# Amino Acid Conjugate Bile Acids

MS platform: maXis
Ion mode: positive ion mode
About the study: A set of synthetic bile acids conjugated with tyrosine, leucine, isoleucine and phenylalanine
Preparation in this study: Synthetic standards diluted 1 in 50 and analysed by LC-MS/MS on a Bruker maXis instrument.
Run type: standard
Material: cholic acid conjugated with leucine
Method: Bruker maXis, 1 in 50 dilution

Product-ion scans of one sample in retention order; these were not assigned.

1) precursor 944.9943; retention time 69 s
945.003 999
605.154 231

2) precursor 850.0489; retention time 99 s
850.048 127
808.997 192
808.001 999
710.037 38
522.883 37
187.057 43

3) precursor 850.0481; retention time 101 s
810.041 40
808.996 328
808.000 999
807.918 45
675.974 46
365.065 45
267.104 50

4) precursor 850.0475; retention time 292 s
850.046 113
832.046 43
809.007 242
807.998 999
733.976 41
431.195 43
426.681 40
385.039 47
143.112 47

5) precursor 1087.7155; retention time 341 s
1087.713 259
1083.711 21
568.336 64
567.347 295
566.345 999
504.362 22
195.109 28

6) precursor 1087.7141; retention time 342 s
1087.714 275
1084.578 53
1083.620 57
974.643 46
965.002 47
684.253 47
568.348 90
567.350 455
566.340 999
560.341 62
487.380 49
307.132 59
273.157 51
271.118 48
244.094 46
103.078 93
101.074 60

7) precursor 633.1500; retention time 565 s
633.149 999
373.078 69
361.014 65
358.048 71
357.071 265
356.079 166
355.070 108
337.160 66
302.057 69
301.061 158
299.062 83
287.011 97
286.011 140
285.013 184
227.041 102
226.063 81
226.040 84
225.044 81
224.063 66
223.066 124
169.057 130
137.058 120

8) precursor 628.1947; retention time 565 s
430.093 173
373.086 108
371.101 270
360.027 91
359.028 228
357.067 235
356.070 408
355.068 999
341.019 90
303.027 105
299.062 741
297.082 176
286.011 95
285.010 641
281.052 121
267.001 141
225.043 474
224.068 90
223.064 853
181.080 89
167.056 118
123.042 87

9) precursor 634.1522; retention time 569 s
634.155 999
631.449 231
337.120 215
329.160 630
325.167 212
293.173 269
293.143 219
267.118 221
264.270 630
255.124 297
237.107 402
209.075 215
207.102 210
197.077 437
193.085 242
181.085 236
179.103 282
137.058 442
125.023 259
123.083 230
123.043 775
111.083 222

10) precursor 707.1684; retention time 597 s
707.168 411
705.367 53
579.985 63
413.172 42
360.009 42
358.063 64
357.064 68
356.071 61
355.073 84
299.062 89
287.006 54
267.007 59
239.234 39
227.041 37
224.053 41
185.079 205
184.074 999
139.079 36
124.047 36
123.083 37
113.059 40
111.080 41

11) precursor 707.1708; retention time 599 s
707.167 999
432.087 47
431.085 53
373.093 66
372.099 75
361.025 49
360.026 41
359.033 73
358.063 95
357.068 206
356.070 100
355.070 116
301.062 56
300.067 62
299.061 71
285.009 54
225.063 67
224.067 53
223.064 164
185.073 60
184.075 764
167.053 43

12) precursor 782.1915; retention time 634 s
782.186 999
694.995 121
693.985 126
448.106 98
374.105 122
373.102 126
372.100 106
367.171 141
365.217 101
359.017 140
358.072 111
357.065 265
356.075 147
355.071 170
311.139 124
301.054 129
299.059 235
286.015 94
282.061 122
227.037 110
184.068 99
123.045 109

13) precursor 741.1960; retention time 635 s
503.108 116
417.043 71
416.040 192
415.038 226
361.025 78
360.029 160
359.031 643
344.974 111
341.010 75
301.062 111
300.062 236
299.062 999
285.007 108
281.053 223
253.117 66
240.093 75
239.093 344
226.042 68
225.044 290
181.082 73
167.055 368
149.047 208

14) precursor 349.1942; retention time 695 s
349.193 999
347.253 242
347.222 174
347.182 278
293.175 94
293.136 193
291.158 159
291.125 86
289.172 81
289.147 181
249.149 79
237.114 71
235.129 183
209.082 70
205.164 67
203.105 76
203.028 92
193.083 133
181.081 98
179.141 68
123.043 246
101.063 81

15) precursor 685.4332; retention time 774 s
685.435 999
462.385 35
407.210 41
383.164 43
355.191 40
311.141 36
303.080 39
279.132 51
271.106 40
253.102 39
251.132 42
229.138 46
228.098 36
223.089 52
223.057 45
218.083 37
214.080 38
195.102 59
193.083 44
191.025 55
186.886 34
165.052 54

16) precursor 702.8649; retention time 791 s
513.178 44
432.904 36
430.998 55
430.914 159
362.928 197
361.867 38
294.935 120
228.962 60
227.958 44
226.952 999
210.119 49
184.076 489
176.993 44
171.023 58
158.962 206
132.985 36
90.975 74

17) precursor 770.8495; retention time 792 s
627.527 54
498.911 73
430.917 182
363.924 71
362.930 243
314.049 41
294.940 126
245.076 44
243.954 67
227.961 71
226.951 999
184.081 46
159.036 40
126.052 36

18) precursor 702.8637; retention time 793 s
572.385 20
498.906 29
495.230 23
453.045 21
450.931 29
430.921 72
363.937 24
362.927 180
355.164 26
294.939 74
232.987 24
227.960 30
226.952 999
184.074 244
158.965 161

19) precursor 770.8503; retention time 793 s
768.491 41
664.852 52
634.814 37
566.915 42
498.894 47
436.842 36
430.915 301
362.922 443
339.182 45
327.003 42
311.004 38
295.115 39
294.940 155
243.943 38
232.899 43
228.960 51
226.952 999
158.963 141
121.103 43

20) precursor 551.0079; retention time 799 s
537.981 93
526.998 95
526.289 87
518.984 123
511.015 99
510.976 246
509.985 223
509.475 125
508.990 187
508.482 87
453.982 271
400.198 115
202.965 139
184.958 176
151.979 381
133.970 831
119.958 152
117.958 209
115.962 999
113.962 171
95.010 217
74.934 93

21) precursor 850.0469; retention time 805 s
850.058 118
844.377 59
809.010 207
807.997 999
795.581 52
740.260 67
708.762 57
394.829 49
356.374 72
292.865 51
282.893 65
217.134 59

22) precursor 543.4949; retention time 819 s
507.502 281
502.993 61
498.996 62
498.495 110
489.490 230
482.152 59
481.478 106
480.977 288
480.483 999
458.087 64
451.498 92
447.510 60
433.459 74
426.488 67
424.969 93
424.468 330
414.453 61
312.965 60
186.987 89
150.973 69
149.010 73
95.011 79

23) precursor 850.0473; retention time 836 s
850.040 134
808.996 310
808.000 999
675.976 37
598.347 34
329.014 36
320.220 34
191.961 32
